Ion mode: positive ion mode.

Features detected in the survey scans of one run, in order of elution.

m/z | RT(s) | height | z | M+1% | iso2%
545.6 | 2384 | 2.2e5 | - | - | -
438.4 | 2384 | 2.2e5 | - | - | -
513.1 | 2384 | 2.1e5 | - | - | -
510.0 | 2384 | 2.1e5 | - | - | -
466.5 | 2384 | 2.0e5 | - | - | -
561.3 | 2384 | 2.0e5 | - | - | -
453.3 | 2384 | 2.0e5 | - | - | -
512.1 | 2384 | 1.9e5 | - | - | -
474.7 | 2386 | 3.5e5 | - | - | -
530.3 | 2386 | 2.2e5 | - | - | -
551.4 | 2386 | 1.9e5 | 1 | 55 | -
722.4 | 2389 | 3.7e5 | - | - | -
589.5 | 2389 | 2.4e5 | - | - | -
484.7 | 2389 | 2.2e5 | - | - | -
563.5 | 2389 | 2.1e5 | - | - | -
584.9 | 2389 | 2.0e5 | - | - | -
423.0 | 2389 | 1.9e5 | - | - | -
734.4 | 2389 | 1.9e5 | - | - | -
467.7 | 2392 | 2.9e5 | - | - | -
453.7 | 2392 | 2.4e5 | - | - | -
593.6 | 2392 | 2.3e5 | - | - | -
461.8 | 2392 | 2.3e5 | - | - | -
471.2 | 2392 | 2.3e5 | - | - | -
723.8 | 2392 | 2.2e5 | - | - | -
495.1 | 2392 | 2.0e5 | - | - | -
728.7 | 2392 | 1.8e5 | - | - | -
444.8 | 2394 | 2.0e5 | - | - | -
480.9 | 2397 | 2.7e5 | - | - | -
495.8 | 2397 | 2.2e5 | - | - | -
645.3 | 2397 | 1.9e5 | 1 | 56 | -
610.4 | 2397 | 1.8e5 | - | - | -
468.4 | 2400 | 3.9e5 | - | - | -
412.5 | 2400 | 2.4e5 | - | - | -
487.7 | 2400 | 2.4e5 | - | - | -
505.5 | 2400 | 2.4e5 | - | - | -
523.8 | 2400 | 1.9e5 | - | - | -
562.9 | 2403 | 3.5e5 | - | - | -
454.3 | 2403 | 3.4e5 | - | - | -
525.6 | 2403 | 2.8e5 | - | - | -
524.6 | 2403 | 2.6e5 | - | - | -
537.7 | 2403 | 2.3e5 | - | - | -
577.6 | 2403 | 2.1e5 | - | - | -
520.6 | 2403 | 2.1e5 | - | - | -
488.8 | 2405 | 2.0e5 | - | - | -
533.6 | 2405 | 2.0e5 | - | - | -
786.0 | 2405 | 2.0e5 | - | - | -
603.6 | 2405 | 2.0e5 | - | - | -
534.8 | 2405 | 2.0e5 | - | - | -
523.1 | 2405 | 1.9e5 | - | - | -
442.1 | 2408 | 2.4e5 | - | - | -
552.8 | 2408 | 1.8e5 | - | - | -
469.1 | 2411 | 4.0e5 | 1 | 45 | -
714.1 | 2411 | 3.7e5 | - | - | -
580.9 | 2411 | 2.2e5 | - | - | -
516.4 | 2411 | 2.2e5 | - | - | -
723.5 | 2411 | 2.1e5 | - | - | -
613.8 | 2411 | 2.0e5 | - | - | -
491.1 | 2411 | 1.8e5 | - | - | -
503.5 | 2414 | 2.9e5 | - | - | -
526.1 | 2414 | 2.9e5 | - | - | -
433.1 | 2414 | 1.9e5 | - | - | -
506.5 | 2416 | 2.1e5 | - | - | -
535.8 | 2416 | 1.8e5 | - | - | -
740.8 | 2419 | 2.1e5 | - | - | -
556.1 | 2419 | 2.0e5 | - | - | -
502.5 | 2419 | 1.9e5 | - | - | -
611.4 | 2419 | 1.9e5 | - | - | -
595.6 | 2422 | 3.6e5 | - | - | -
526.4 | 2422 | 3.6e5 | - | - | -
493.0 | 2422 | 2.5e5 | - | - | -
504.4 | 2422 | 2.5e5 | - | - | -
525.1 | 2422 | 2.0e5 | - | - | -
479.3 | 2422 | 2.0e5 | - | - | -
617.1 | 2422 | 1.9e5 | - | - | -
515.0 | 2422 | 1.9e5 | - | - | -
375.4 | 2424 | 3.1e5 | - | - | -
548.1 | 2424 | 2.0e5 | - | - | -
474.0 | 2427 | 3.7e5 | - | - | -
375.1 | 2427 | 3.1e5 | - | - | -
478.2 | 2427 | 2.9e5 | - | - | -
722.7 | 2427 | 2.8e5 | - | - | -
373.0 | 2427 | 2.4e5 | - | - | -
495.9 | 2427 | 2.3e5 | - | - | -
365.7 | 2427 | 2.3e5 | - | - | -
498.2 | 2427 | 2.1e5 | - | - | -
586.5 | 2427 | 1.9e5 | - | - | -
596.6 | 2430 | 2.4e5 | - | - | -
535.1 | 2430 | 2.3e5 | - | - | -
515.8 | 2430 | 2.3e5 | - | - | -
477.7 | 2433 | 2.0e5 | - | - | -
478.8 | 2433 | 1.9e5 | - | - | -
505.9 | 2435 | 2.7e5 | - | - | -
459.5 | 2435 | 2.2e5 | - | - | -
372.6 | 2435 | 2.0e5 | - | - | -
394.2 | 2435 | 2.0e5 | - | - | -
525.7 | 2438 | 2.1e5 | - | - | -
787.1 | 2441 | 2.8e5 | - | - | -
604.9 | 2441 | 2.3e5 | - | - | -
414.5 | 2441 | 1.9e5 | - | - | -
499.3 | 2444 | 2.3e5 | - | - | -
461.7 | 2444 | 2.1e5 | - | - | -
456.1 | 2447 | 3.2e5 | - | - | -
479.8 | 2447 | 1.9e5 | - | - | -
512.4 | 2449 | 2.4e5 | - | - | -
474.6 | 2449 | 2.1e5 | - | - | -
368.9 | 2449 | 1.9e5 | - | - | -
594.1 | 2452 | 4.1e5 | - | - | -
473.7 | 2452 | 2.0e5 | - | - | -
375.4 | 2454 | 2.6e5 | - | - | -
462.2 | 2454 | 2.0e5 | - | - | -
505.5 | 2454 | 1.9e5 | - | - | -
447.3 | 2457 | 2.6e5 | - | - | -
696.8 | 2457 | 1.9e5 | - | - | -
493.7 | 2457 | 1.9e5 | - | - | -
468.3 | 2460 | 2.6e5 | - | - | -
454.4 | 2465 | 2.5e5 | - | - | -
351.5 | 2468 | 3.8e5 | - | - | -
460.5 | 2468 | 2.8e5 | - | - | -
445.9 | 2468 | 2.6e5 | - | - | -
700.6 | 2468 | 2.3e5 | - | - | -
458.4 | 2468 | 2.0e5 | - | - | -
624.8 | 2468 | 1.9e5 | - | - | -
456.3 | 2471 | 3.4e5 | - | - | -
607.6 | 2471 | 2.2e5 | - | - | -
453.5 | 2471 | 1.9e5 | - | - | -
476.4 | 2479 | 2.8e5 | - | - | -
721.8 | 2479 | 2.6e5 | - | - | -
487.6 | 2485 | 4.2e5 | - | - | -
612.3 | 2487 | 1.9e5 | - | - | -
375.9 | 2495 | 2.5e5 | - | - | -
596.0 | 2501 | 2.5e5 | - | - | -
421.6 | 2510 | 2.7e5 | - | - | -
518.7 | 2513 | 2.1e5 | - | - | -
418.0 | 2513 | 2.0e5 | - | - | -
473.6 | 2513 | 1.9e5 | - | - | -
461.7 | 2515 | 3.4e5 | - | - | -
423.9 | 2515 | 2.0e5 | - | - | -
475.3 | 2515 | 2.0e5 | - | - | -
647.8 | 2515 | 1.9e5 | - | - | -
394.9 | 2515 | 1.9e5 | - | - | -
438.0 | 2515 | 1.9e5 | - | - | -
505.0 | 2518 | 2.4e5 | - | - | -
630.5 | 2518 | 2.3e5 | - | - | -
512.5 | 2518 | 2.2e5 | - | - | -
471.6 | 2518 | 2.1e5 | - | - | -
542.5 | 2518 | 2.0e5 | - | - | -
435.1 | 2518 | 1.9e5 | - | - | -
443.0 | 2518 | 1.9e5 | - | - | -
412.0 | 2518 | 1.9e5 | - | - | -
431.5 | 2518 | 1.9e5 | - | - | -
472.6 | 2523 | 3.2e5 | - | - | -
459.9 | 2523 | 3.1e5 | - | - | -
371.4 | 2523 | 2.6e5 | - | - | -
514.6 | 2523 | 2.2e5 | - | - | -
495.9 | 2523 | 2.0e5 | - | - | -
352.7 | 2523 | 2.0e5 | - | - | -
449.8 | 2525 | 4.1e5 | - | - | -
375.7 | 2525 | 3.9e5 | - | - | -
428.9 | 2525 | 3.2e5 | - | - | -
465.0 | 2525 | 3.0e5 | - | - | -
485.0 | 2525 | 2.3e5 | - | - | -
436.8 | 2525 | 1.9e5 | - | - | -
485.9 | 2525 | 1.9e5 | - | - | -
396.2 | 2528 | 2.9e5 | - | - | -
513.6 | 2528 | 2.6e5 | - | - | -
448.9 | 2528 | 2.5e5 | - | - | -
467.6 | 2528 | 2.2e5 | - | - | -
447.5 | 2528 | 2.1e5 | - | - | -
527.6 | 2528 | 1.9e5 | - | - | -
521.4 | 2528 | 1.9e5 | - | - | -
630.9 | 2531 | 2.2e5 | - | - | -
492.2 | 2531 | 1.9e5 | - | - | -
503.7 | 2534 | 3.4e5 | - | - | -
399.4 | 2534 | 2.5e5 | - | - | -
543.3 | 2534 | 2.4e5 | - | - | -
422.6 | 2534 | 2.2e5 | - | - | -
439.1 | 2534 | 2.2e5 | - | - | -
376.7 | 2534 | 2.1e5 | - | - | -
619.6 | 2534 | 2.0e5 | - | - | -
419.4 | 2534 | 2.0e5 | - | - | -
451.8 | 2534 | 1.9e5 | - | - | -
407.1 | 2534 | 1.9e5 | - | - | -
458.7 | 2537 | 3.2e5 | - | - | -
437.4 | 2537 | 2.1e5 | - | - | -
483.9 | 2537 | 2.1e5 | - | - | -
531.7 | 2537 | 2.1e5 | - | - | -
469.5 | 2537 | 2.0e5 | - | - | -
731.7 | 2537 | 1.8e5 | - | - | -
609.4 | 2540 | 2.7e5 | - | - | -
504.6 | 2540 | 2.3e5 | - | - | -
448.4 | 2540 | 2.0e5 | - | - | -
604.0 | 2540 | 1.9e5 | - | - | -
369.0 | 2543 | 2.7e5 | - | - | -
414.8 | 2543 | 2.1e5 | - | - | -
457.4 | 2543 | 2.1e5 | - | - | -
439.9 | 2543 | 2.1e5 | - | - | -
479.1 | 2543 | 2.1e5 | - | - | -
530.9 | 2543 | 1.9e5 | - | - | -
471.8 | 2546 | 3.7e5 | - | - | -
368.1 | 2546 | 3.7e5 | - | - | -
538.5 | 2546 | 2.1e5 | - | - | -
451.2 | 2546 | 2.0e5 | - | - | -
594.2 | 2546 | 2.0e5 | - | - | -
415.9 | 2546 | 1.9e5 | - | - | -
503.3 | 2549 | 2.3e5 | - | - | -
542.0 | 2549 | 2.2e5 | - | - | -
588.6 | 2549 | 2.1e5 | - | - | -
501.0 | 2549 | 2.0e5 | - | - | -
623.3 | 2549 | 2.0e5 | - | - | -
584.7 | 2549 | 1.9e5 | - | - | -
487.3 | 2549 | 1.9e5 | - | - | -
375.3 | 2551 | 3.2e5 | - | - | -
475.4 | 2551 | 2.1e5 | - | - | -
445.3 | 2554 | 3.1e5 | - | - | -
384.6 | 2554 | 2.8e5 | - | - | -
369.8 | 2554 | 2.3e5 | - | - | -
488.5 | 2554 | 2.0e5 | - | - | -
424.0 | 2556 | 2.7e5 | - | - | -
394.1 | 2556 | 2.3e5 | - | - | -
467.7 | 2556 | 2.0e5 | - | - | -
509.9 | 2556 | 1.9e5 | - | - | -
443.0 | 2556 | 1.9e5 | - | - | -
420.9 | 2559 | 2.6e5 | - | - | -
519.3 | 2559 | 2.5e5 | - | - | -
438.5 | 2559 | 2.2e5 | - | - | -
455.0 | 2559 | 2.2e5 | - | - | -
468.7 | 2559 | 2.2e5 | - | - | -
399.7 | 2559 | 1.9e5 | - | - | -
414.1 | 2562 | 3.3e5 | - | - | -
368.6 | 2562 | 3.2e5 | - | - | -
525.2 | 2562 | 2.6e5 | - | - | -
477.7 | 2562 | 2.3e5 | - | - | -
429.7 | 2565 | 2.5e5 | - | - | -
398.1 | 2565 | 2.2e5 | - | - | -
452.8 | 2565 | 2.1e5 | - | - | -
537.0 | 2565 | 2.1e5 | - | - | -
361.9 | 2565 | 2.0e5 | - | - | -
465.4 | 2565 | 1.9e5 | - | - | -
591.6 | 2565 | 1.9e5 | - | - | -
371.8 | 2568 | 3.4e5 | - | - | -
457.8 | 2568 | 2.8e5 | - | - | -
504.0 | 2568 | 2.5e5 | - | - | -
544.0 | 2568 | 2.2e5 | - | - | -
451.8 | 2570 | 2.0e5 | - | - | -
473.1 | 2573 | 3.0e5 | - | - | -
401.7 | 2573 | 2.7e5 | - | - | -
463.0 | 2573 | 2.6e5 | - | - | -
443.7 | 2573 | 2.1e5 | - | - | -
373.9 | 2573 | 2.0e5 | - | - | -
491.7 | 2573 | 1.9e5 | - | - | -
380.9 | 2576 | 3.2e5 | - | - | -
437.9 | 2576 | 2.5e5 | - | - | -
659.5 | 2576 | 2.4e5 | - | - | -
431.5 | 2576 | 2.3e5 | - | - | -
369.6 | 2576 | 2.1e5 | - | - | -
453.9 | 2576 | 2.1e5 | - | - | -
835.3 | 2576 | 2.0e5 | - | - | -
380.0 | 2576 | 1.9e5 | - | - | -
450.7 | 2579 | 3.2e5 | - | - | -
596.4 | 2579 | 2.2e5 | - | - | -
651.2 | 2579 | 2.0e5 | - | - | -
592.4 | 2579 | 2.0e5 | - | - | -
786.2 | 2582 | 2.4e5 | - | - | -
528.0 | 2582 | 1.9e5 | - | - | -
511.5 | 2582 | 1.8e5 | - | - | -
624.4 | 2582 | 1.8e5 | - | - | -
367.6 | 2584 | 3.9e5 | - | - | -
458.3 | 2584 | 3.0e5 | - | - | -
487.7 | 2584 | 2.2e5 | - | - | -
449.3 | 2584 | 2.1e5 | - | - | -
493.1 | 2584 | 2.0e5 | - | - | -
518.6 | 2584 | 2.0e5 | - | - | -
612.4 | 2587 | 3.4e5 | - | - | -
404.8 | 2587 | 2.8e5 | - | - | -
780.6 | 2587 | 2.6e5 | - | - | -
442.7 | 2587 | 2.3e5 | - | - | -
375.5 | 2587 | 2.1e5 | - | - | -
453.4 | 2587 | 2.1e5 | - | - | -
396.1 | 2587 | 2.1e5 | - | - | -
538.1 | 2587 | 2.0e5 | - | - | -
501.1 | 2587 | 2.0e5 | - | - | -
786.7 | 2587 | 1.9e5 | - | - | -
567.2 | 2587 | 1.9e5 | - | - | -
632.6 | 2587 | 1.8e5 | - | - | -
612.1 | 2589 | 2.7e5 | - | - | -
481.2 | 2589 | 2.4e5 | - | - | -
457.3 | 2589 | 2.4e5 | - | - | -
470.7 | 2589 | 2.3e5 | - | - | -
553.5 | 2589 | 2.3e5 | - | - | -
637.1 | 2589 | 2.3e5 | - | - | -
445.0 | 2589 | 2.3e5 | - | - | -
452.0 | 2589 | 2.0e5 | - | - | -
504.6 | 2589 | 2.0e5 | - | - | -
590.6 | 2589 | 1.9e5 | - | - | -
486.4 | 2592 | 3.1e5 | - | - | -
464.8 | 2592 | 3.1e5 | - | - | -
542.5 | 2592 | 3.0e5 | 1 | 47 | -
480.6 | 2592 | 2.4e5 | - | - | -
613.8 | 2592 | 2.3e5 | - | - | -
502.9 | 2592 | 2.3e5 | - | - | -
370.8 | 2592 | 2.2e5 | - | - | -
659.0 | 2592 | 2.2e5 | - | - | -
660.3 | 2592 | 2.2e5 | - | - | -
386.1 | 2592 | 2.1e5 | - | - | -
536.2 | 2594 | 2.3e5 | - | - | -
410.8 | 2594 | 2.1e5 | - | - | -
503.4 | 2594 | 2.0e5 | - | - | -
499.8 | 2597 | 3.0e5 | - | - | -
428.0 | 2597 | 2.1e5 | - | - | -
498.5 | 2597 | 2.1e5 | - | - | -
781.0 | 2597 | 2.0e5 | - | - | -
468.9 | 2597 | 2.0e5 | - | - | -
786.0 | 2597 | 2.0e5 | - | - | -
496.1 | 2600 | 2.0e5 | - | - | -
400.1 | 2603 | 3.1e5 | - | - | -
350.6 | 2603 | 2.9e5 | - | - | -
437.2 | 2603 | 2.4e5 | - | - | -
448.1 | 2603 | 2.0e5 | - | - | -
593.6 | 2603 | 1.9e5 | - | - | -
459.5 | 2606 | 4.0e5 | - | - | -
359.0 | 2606 | 3.0e5 | - | - | -
394.1 | 2606 | 2.7e5 | - | - | -
537.7 | 2606 | 2.6e5 | - | - | -
374.8 | 2606 | 2.1e5 | - | - | -
454.5 | 2606 | 2.1e5 | - | - | -
473.1 | 2608 | 3.3e5 | - | - | -
563.2 | 2608 | 2.2e5 | - | - | -
592.1 | 2608 | 2.2e5 | - | - | -
441.3 | 2608 | 2.0e5 | - | - | -
479.5 | 2608 | 1.9e5 | - | - | -
506.3 | 2611 | 2.6e5 | - | - | -
571.4 | 2611 | 2.5e5 | - | - | -
613.2 | 2611 | 2.1e5 | - | - | -
457.2 | 2611 | 2.1e5 | - | - | -
666.8 | 2611 | 2.0e5 | - | - | -
478.7 | 2611 | 1.9e5 | - | - | -
574.7 | 2611 | 1.9e5 | - | - | -
689.0 | 2611 | 1.9e5 | - | - | -
631.6 | 2614 | 4.2e5 | - | - | -
472.5 | 2614 | 3.5e5 | - | - | -
458.3 | 2614 | 2.7e5 | - | - | -
438.9 | 2614 | 2.3e5 | - | - | -
470.4 | 2614 | 1.9e5 | - | - | -
423.6 | 2617 | 3.0e5 | - | - | -
607.4 | 2617 | 2.0e5 | - | - | -
533.3 | 2617 | 1.9e5 | - | - | -
553.0 | 2617 | 1.9e5 | - | - | -
611.2 | 2617 | 1.9e5 | - | - | -
456.2 | 2620 | 2.4e5 | - | - | -
431.1 | 2620 | 2.3e5 | - | - | -
580.4 | 2620 | 1.9e5 | - | - | -
369.9 | 2623 | 2.5e5 | - | - | -
666.2 | 2623 | 2.1e5 | - | - | -
422.5 | 2625 | 2.4e5 | - | - | -
492.7 | 2625 | 2.0e5 | - | - | -
603.6 | 2625 | 2.0e5 | - | - | -
375.8 | 2628 | 3.3e5 | 1 | 37 | -
520.2 | 2628 | 2.1e5 | - | - | -
514.2 | 2630 | 3.1e5 | - | - | -
392.6 | 2630 | 2.4e5 | - | - | -
503.3 | 2630 | 2.3e5 | - | - | -
560.5 | 2630 | 2.2e5 | - | - | -
471.1 | 2630 | 2.2e5 | - | - | -
458.7 | 2630 | 2.2e5 | - | - | -
507.7 | 2630 | 2.0e5 | - | - | -
499.2 | 2630 | 2.0e5 | - | - | -
436.6 | 2633 | 2.7e5 | - | - | -
437.8 | 2633 | 2.0e5 | - | - | -
367.0 | 2636 | 3.5e5 | - | - | -
596.5 | 2636 | 2.2e5 | - | - | -
384.9 | 2642 | 2.2e5 | - | - | -
591.2 | 2645 | 2.6e5 | - | - | -
520.4 | 2648 | 3.2e5 | - | - | -
447.1 | 2648 | 2.6e5 | - | - | -
401.8 | 2648 | 2.2e5 | - | - | -
424.0 | 2648 | 2.1e5 | - | - | -
368.0 | 2651 | 2.9e5 | - | - | -
393.5 | 2651 | 2.5e5 | - | - | -
487.4 | 2651 | 2.3e5 | - | - | -
603.4 | 2654 | 1.9e5 | - | - | -
709.8 | 2658 | 2.1e5 | - | - | -
445.0 | 2658 | 2.0e5 | - | - | -
686.4 | 2661 | 1.9e5 | - | - | -
591.2 | 2663 | 2.4e5 | - | - | -
609.7 | 2663 | 2.3e5 | - | - | -
411.7 | 2663 | 1.9e5 | - | - | -
549.2 | 2666 | 2.4e5 | - | - | -
375.3 | 2666 | 2.0e5 | - | - | -
594.6 | 2666 | 1.9e5 | - | - | -
590.5 | 2669 | 3.7e5 | 1 | 55 | -
630.7 | 2669 | 3.7e5 | - | - | -
392.0 | 2669 | 2.8e5 | - | - | -
617.0 | 2675 | 2.6e5 | - | - | -
503.7 | 2675 | 1.9e5 | - | - | -
367.1 | 2678 | 2.3e5 | - | - | -
595.3 | 2678 | 2.0e5 | - | - | -
608.1 | 2681 | 1.9e5 | - | - | -
617.6 | 2684 | 2.3e5 | - | - | -
553.8 | 2687 | 2.2e5 | - | - | -
579.6 | 2689 | 2.3e5 | - | - | -
